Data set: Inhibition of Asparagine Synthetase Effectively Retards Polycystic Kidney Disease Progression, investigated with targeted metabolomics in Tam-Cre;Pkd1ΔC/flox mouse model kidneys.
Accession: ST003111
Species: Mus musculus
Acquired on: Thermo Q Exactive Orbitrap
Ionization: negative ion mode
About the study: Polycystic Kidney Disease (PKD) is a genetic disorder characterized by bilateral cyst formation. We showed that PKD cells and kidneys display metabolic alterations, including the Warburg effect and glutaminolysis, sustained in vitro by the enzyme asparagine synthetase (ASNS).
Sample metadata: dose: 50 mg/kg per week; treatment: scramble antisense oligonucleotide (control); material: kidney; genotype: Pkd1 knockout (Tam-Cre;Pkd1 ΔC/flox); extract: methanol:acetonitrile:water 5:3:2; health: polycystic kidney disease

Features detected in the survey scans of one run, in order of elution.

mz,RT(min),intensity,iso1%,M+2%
82.972,0.61,2.0e5,-,-
351.057,0.61,2.0e5,-,-
318.077,0.61,1.9e5,-,-
166.835,0.61,1.8e5,-,-
94.925,0.61,1.8e5,-,-
167.834,0.61,1.7e5,-,-
371.083,0.61,1.7e5,-,-
261.029,0.61,1.7e5,-,-
190.018,0.61,1.6e5,-,-
267.072,0.61,1.5e5,-,-
275.125,0.61,1.4e5,-,-
259.013,0.61,1.4e5,-,-
201.071,0.61,1.2e5,-,-
93.021,0.61,1.1e5,-,-
163.025,0.61,1.1e5,-,-
559.178,0.61,1.0e5,-,-
126.987,0.61,9.9e4,-,-
445.017,0.61,7.5e5,-,-
174.017,0.61,7.4e5,-,-
152.996,0.61,7.3e5,-,-
71.014,0.61,6.9e5,-,-
164.840,0.61,5.2e5,-,-
282.065,0.61,5.2e5,-,-
244.988,0.61,5.2e5,-,-
144.030,0.61,5.1e5,-,-
246.992,0.61,5.0e5,-,-
163.840,0.61,4.6e5,-,-
145.014,0.61,4.3e5,-,-
301.024,0.61,4.2e5,-,-
245.114,0.61,4.1e5,-,-
165.837,0.61,4.1e5,-,-
113.024,0.61,4.0e5,-,-
241.060,0.61,3.7e5,-,-
155.002,0.61,3.6e5,-,-
131.046,0.61,3.5e5,-,-
203.067,0.61,3.1e5,-,-
125.001,0.61,3.1e5,-,-
85.030,0.61,2.7e5,-,-
257.114,0.61,2.7e5,-,-
329.112,0.61,2.7e5,-,-
530.106,0.61,2.7e5,-,-
185.022,0.61,2.6e5,-,-
488.059,0.61,2.4e5,-,-
249.055,0.61,2.4e5,-,-
270.946,0.61,2.3e5,-,-
112.040,0.61,2.3e5,-,-
92.928,0.61,2.3e5,-,-
189.004,0.61,2.2e5,-,-
233.047,0.61,2.2e5,-,-
337.055,0.61,2.0e5,-,-
282.077,0.61,2.0e5,-,-
76.519,0.61,2.0e5,-,-
214.036,0.61,1.9e5,-,-
185.057,0.61,1.9e5,-,-
159.965,0.61,1.7e5,-,-
220.083,0.61,1.6e5,-,-
242.034,0.61,1.6e5,-,-
102.020,0.61,1.3e5,-,-
207.051,0.61,1.2e5,-,-
215.067,0.61,9.5e4,-,-
173.057,0.62,6.9e5,-,-
587.120,0.62,6.8e5,-,-
654.124,0.62,6.2e5,-,-
386.003,0.62,6.2e5,-,-
300.039,0.62,5.8e5,-,-
388.001,0.62,5.4e5,-,-
153.869,0.62,5.2e5,-,-
432.075,0.62,4.8e5,-,-
163.061,0.62,4.1e5,-,-
287.052,0.62,3.8e5,-,-
155.866,0.62,3.5e5,-,-
116.035,0.62,3.4e5,-,-
99.009,0.62,3.1e5,-,-
593.144,0.62,2.8e5,-,-
345.088,0.62,2.8e5,-,-
126.020,0.62,2.6e5,-,-
421.055,0.62,2.4e5,-,-
178.844,0.62,1.9e5,-,-
478.090,0.62,1.6e5,-,-
138.890,0.62,1.6e5,-,-
98.967,0.62,1.5e5,-,-
350.103,0.62,1.5e5,-,-
316.012,0.62,1.5e5,-,-
180.842,0.62,1.4e5,-,-
321.064,0.62,1.4e5,-,-
158.046,0.62,1.4e5,-,-
401.102,0.62,1.4e5,-,-
182.013,0.62,1.2e5,-,-
269.070,0.62,1.2e5,-,-
66.010,0.62,1.2e5,-,-
203.087,0.62,1.1e5,-,-
155.046,0.62,1.1e5,-,-
190.072,0.62,1.1e5,-,-
252.055,0.62,1.1e5,-,-
337.077,0.62,1.1e5,-,-
289.141,0.62,8.7e4,-,-
260.089,0.62,7.9e4,-,-
447.096,0.62,7.1e5,-,-
137.892,0.62,5.4e5,-,-
630.162,0.62,4.2e5,-,-
796.226,0.62,3.9e5,-,-
302.136,0.62,3.3e5,-,-
288.066,0.62,3.2e5,-,-
322.072,0.62,3.1e5,-,-
296.038,0.62,3.0e5,-,-
219.978,0.62,2.5e5,-,-
120.032,0.62,2.3e5,-,-
525.119,0.62,1.6e5,-,-
397.973,0.62,1.5e5,-,-
363.098,0.62,1.4e5,-,-
354.061,0.62,1.3e5,-,-
96.009,0.62,7.7e4,-,-
160.062,0.63,7.2e5,-,-
328.059,0.63,4.1e5,-,-
288.120,0.63,2.4e5,-,-
334.083,0.63,1.9e5,-,-
217.083,0.63,1.8e5,-,-
103.040,0.63,7.5e5,-,-
203.104,0.63,3.7e5,-,-
155.010,0.63,3.3e5,-,-
109.041,0.63,1.5e5,-,-
259.130,0.63,1.4e5,-,-
82.954,0.63,1.4e5,-,-
133.992,0.64,6.6e5,-,-
563.179,0.64,5.5e5,-,-
312.026,0.64,2.9e5,-,-
68.014,0.64,2.7e5,-,-
236.971,0.64,2.6e5,-,-
321.130,0.64,2.4e5,-,-
336.141,0.64,2.4e5,-,-
126.905,0.64,2.3e5,-,-
150.890,0.64,1.5e5,-,-
157.123,0.64,9.0e4,-,-
84.009,0.64,8.4e4,-,-
221.958,0.64,8.0e4,-,-
397.115,0.64,6.7e5,-,-
292.036,0.64,5.4e5,-,-
549.175,0.64,5.2e5,-,-
260.125,0.64,4.0e5,-,-
432.087,0.64,3.3e5,-,-
479.087,0.64,3.0e5,-,-
266.088,0.64,2.9e5,-,-
196.029,0.64,2.9e5,-,-
221.984,0.64,2.8e5,-,-
307.115,0.64,2.7e5,-,-
688.194,0.64,2.7e5,-,-
159.030,0.64,2.6e5,-,-
277.033,0.64,2.5e5,-,-
86.025,0.64,2.4e5,-,-
113.036,0.64,2.2e5,-,-
522.130,0.64,1.9e5,-,-
269.088,0.64,1.8e5,-,-
216.099,0.64,1.4e5,-,-
278.981,0.64,1.3e5,-,-
686.262,0.64,1.2e5,-,-
106.041,0.64,7.8e4,-,-
223.933,0.64,7.3e4,-,-
596.166,0.65,5.7e5,-,-
888.242,0.65,5.3e5,-,-
118.051,0.65,4.2e5,-,-
361.138,0.65,3.8e5,-,-
131.046,0.65,3.3e5,-,-
881.168,0.65,2.5e5,-,-
197.022,0.65,2.2e5,-,-
284.099,0.65,1.9e5,-,-
347.103,0.65,1.7e5,-,-
223.046,0.65,1.7e5,-,-
318.096,0.65,1.6e5,-,-
385.140,0.65,1.4e5,-,-
394.112,0.65,1.3e5,-,-
314.101,0.65,1.3e5,-,-
432.129,0.65,1.2e5,-,-
133.051,0.65,1.2e5,-,-
202.987,0.65,9.0e4,-,-
388.149,0.65,6.9e4,-,-
756.154,0.65,6.0e5,-,-
499.051,0.65,5.8e5,-,-
895.316,0.65,5.5e5,35,-
347.053,0.65,5.4e5,-,-
242.997,0.65,5.0e5,-,-
125.007,0.65,4.7e5,-,-
268.104,0.65,4.6e5,-,-
175.061,0.65,4.1e5,-,-
299.101,0.65,3.1e5,-,-
127.051,0.65,2.9e5,-,-
561.112,0.65,2.8e5,-,-
85.004,0.65,2.0e5,-,-
445.107,0.65,1.8e5,-,-
624.066,0.65,1.7e5,-,-
379.094,0.65,1.7e5,-,-
158.939,0.65,1.5e5,-,-
442.161,0.65,1.2e5,-,-
317.114,0.65,1.0e5,-,-
95.278,0.65,8.7e4,-,-
79.029,0.65,8.3e4,-,-
129.031,0.65,8.2e4,-,-
300.085,0.65,7.6e4,-,-
107.025,0.65,6.2e4,-,-
365.115,0.66,6.5e5,-,-
79.957,0.66,6.0e5,-,-
98.025,0.66,5.0e5,-,-
115.051,0.66,4.2e5,-,-
325.125,0.66,3.9e5,-,-
99.020,0.66,2.9e5,-,-
121.992,0.66,2.9e5,-,-
72.009,0.66,2.7e5,-,-
125.005,0.66,2.6e5,-,-
298.114,0.66,2.4e5,-,-
93.973,0.66,1.9e5,-,-
78.958,0.66,1.8e5,-,-
830.322,0.66,1.7e5,-,-
201.088,0.66,1.6e5,-,-
288.076,0.66,1.6e5,-,-
92.025,0.66,1.5e5,-,-
921.213,0.66,1.3e5,-,-
222.044,0.66,1.2e5,-,-
95.025,0.66,1.1e5,-,-
250.021,0.66,1.1e5,-,-
303.097,0.66,1.1e5,-,-
317.147,0.66,1.0e5,-,-
65.015,0.66,9.0e4,-,-
285.113,0.66,6.9e5,-,-
220.119,0.66,6.8e5,-,-
410.127,0.66,6.4e5,-,-
173.082,0.66,5.6e5,-,-
73.567,0.66,4.7e5,-,-
373.149,0.66,4.7e5,-,-
119.035,0.66,4.1e5,-,-
116.047,0.66,4.0e5,-,-
375.154,0.66,3.9e5,-,-
101.024,0.66,3.8e5,-,-
146.082,0.66,3.6e5,-,-
174.077,0.66,3.2e5,-,-
143.035,0.66,2.5e5,-,-
115.040,0.66,2.4e5,-,-
227.077,0.66,2.0e5,-,-
318.130,0.66,1.8e5,-,-
174.088,0.66,1.8e5,-,-
177.034,0.66,1.3e5,-,-
364.092,0.66,1.2e5,-,-
206.103,0.66,3.9e5,-,-
466.123,0.66,3.2e5,-,-
102.056,0.66,2.0e5,-,-
87.020,0.66,9.0e4,-,-
341.109,0.67,3.5e5,-,-
463.113,0.67,2.3e5,-,-
300.130,0.67,1.6e5,-,-
449.098,0.67,1.3e5,-,-
528.107,0.67,1.2e5,-,-
91.004,0.67,1.1e5,-,-
225.099,0.67,6.9e5,-,-
191.995,0.67,6.2e5,-,-
239.040,0.67,4.8e5,-,-
198.050,0.67,3.9e5,-,-
384.104,0.67,3.9e5,-,-
117.056,0.67,3.2e5,-,-
196.059,0.67,2.8e5,-,-
214.016,0.67,2.5e5,-,-
149.046,0.67,1.6e5,-,-
307.151,0.67,1.3e5,-,-
142.012,0.67,9.8e4,-,-
111.009,0.68,7.3e5,-,-
383.114,0.68,6.0e5,-,-
289.068,0.68,5.9e5,-,-
259.130,0.68,5.7e5,-,-
195.033,0.68,5.7e5,-,-
170.082,0.68,4.6e5,-,-
129.056,0.68,4.3e5,-,-
137.036,0.68,4.3e5,-,-
252.046,0.68,4.3e5,-,-
310.084,0.68,4.3e5,-,-
155.046,0.68,4.0e5,-,-
142.051,0.68,3.6e5,-,-
225.024,0.68,2.8e5,-,-
251.011,0.68,2.5e5,-,-
187.109,0.68,2.4e5,-,-
321.043,0.68,2.0e5,-,-
340.126,0.68,1.8e5,-,-
233.078,0.68,1.8e5,-,-
220.083,0.68,1.8e5,-,-
238.021,0.68,1.7e5,-,-
466.107,0.68,1.6e5,-,-
143.046,0.68,1.5e5,-,-
213.049,0.68,1.2e5,-,-
80.917,0.68,7.1e5,-,-
320.092,0.68,6.7e5,-,-
228.049,0.68,6.5e5,-,-
71.014,0.68,6.0e5,-,-
112.052,0.68,5.7e5,-,-
121.030,0.68,5.7e5,-,-
193.072,0.68,5.6e5,-,-
142.999,0.68,5.5e5,-,-
362.081,0.68,5.5e5,-,-
230.047,0.68,5.5e5,-,-
179.065,0.68,5.5e5,-,-
280.078,0.68,5.3e5,-,-
255.012,0.68,5.3e5,-,-
184.059,0.68,5.2e5,-,-
262.070,0.68,5.0e5,-,-
233.030,0.68,4.7e5,-,-
201.113,0.68,4.7e5,-,-
337.015,0.68,4.4e5,-,-
85.030,0.68,4.3e5,-,-
222.098,0.68,4.2e5,-,-
145.014,0.68,4.0e5,-,-
219.015,0.68,3.7e5,-,-
163.061,0.68,3.5e5,-,-
156.067,0.68,3.5e5,-,-
458.100,0.68,3.2e5,-,-
215.092,0.68,3.2e5,-,-
264.001,0.68,2.7e5,-,-
562.126,0.68,2.4e5,-,-
323.000,0.68,2.2e5,-,-
87.045,0.68,1.7e5,-,-
83.014,0.68,1.6e5,-,-
296.052,0.68,1.5e5,-,-
171.103,0.68,1.5e5,-,-
143.071,0.68,1.4e5,-,-
202.072,0.68,1.3e5,-,-
159.066,0.68,1.2e5,-,-
316.979,0.68,1.1e5,-,-
334.050,0.68,9.4e4,-,-
100.934,0.69,6.0e5,-,-
130.944,0.69,5.9e5,-,-
156.028,0.69,4.2e5,-,-
288.014,0.69,3.9e5,-,-
452.020,0.69,3.7e5,-,-
480.123,0.69,3.5e5,-,-
170.043,0.69,2.3e5,-,-
520.007,0.69,2.0e5,-,-
168.989,0.69,1.8e5,-,-
548.110,0.69,1.7e5,-,-
232.059,0.69,1.7e5,-,-
221.121,0.69,1.7e5,-,-
236.065,0.69,1.6e5,-,-
171.048,0.69,1.4e5,-,-
186.038,0.69,1.1e5,-,-
222.015,0.69,8.2e4,-,-
687.008,0.69,5.5e5,-,-
370.017,0.69,5.2e5,-,-
783.026,0.69,4.7e5,-,-
246.075,0.69,3.1e5,-,-
534.023,0.69,2.9e5,-,-
616.026,0.69,2.7e5,-,-
356.001,0.69,2.3e5,-,-
865.029,0.69,2.3e5,-,-
438.004,0.69,2.2e5,-,-
724.984,0.69,2.2e5,-,-
642.981,0.69,1.9e5,-,-
590.988,0.69,1.8e5,-,-
282.958,0.69,1.8e5,-,-
484.040,0.69,1.6e5,-,-
602.010,0.69,1.5e5,-,-
566.043,0.69,1.5e5,-,-
204.124,0.69,1.5e5,-,-
672.992,0.69,1.4e5,-,-
171.027,0.69,1.2e5,-,-
684.013,0.69,1.1e5,-,-
797.042,0.70,5.4e5,-,-
413.003,0.70,2.9e5,-,-
656.997,0.70,2.9e5,-,-
426.982,0.70,2.7e5,-,-
344.979,0.70,2.6e5,-,-
574.994,0.70,2.5e5,-,-
495.006,0.70,2.4e5,-,-
769.011,0.70,2.3e5,-,-
508.985,0.70,2.1e5,-,-
178.973,0.70,2.0e5,-,-
560.978,0.70,1.9e5,-,-
227.065,0.70,1.9e5,-,-
364.961,0.70,1.5e5,-,-
644.129,0.70,1.4e5,-,-
481.983,0.70,1.3e5,-,-
70.338,0.70,1.1e5,-,-
238.031,0.70,1.0e5,-,-
620.978,0.70,6.7e5,18,-
799.000,0.70,5.0e5,32,-
702.981,0.70,4.1e5,28,-
509.022,0.70,3.9e5,-,-
814.974,0.70,3.4e5,-,-
784.984,0.70,3.1e5,-,-
739.000,0.70,2.7e5,-,-
402.037,0.70,2.4e5,-,-
895.018,0.70,2.3e5,-,-
549.997,0.70,2.0e5,-,-
879.045,0.70,2.0e5,-,-
478.975,0.70,1.8e5,-,-
124.002,0.70,1.8e5,-,-
910.993,0.70,1.8e5,-,-
524.959,0.70,1.6e5,-,-
963.007,0.70,1.5e5,-,-
200.054,0.70,1.5e5,-,-
821.002,0.70,1.4e5,-,-
396.972,0.70,1.4e5,-,-
606.962,0.70,1.3e5,-,-
688.965,0.70,1.2e5,-,-
800.958,0.70,1.2e5,-,-
617.984,0.70,1.1e5,-,-
866.987,0.70,1.0e5,-,-
628.965,0.70,9.7e4,-,-
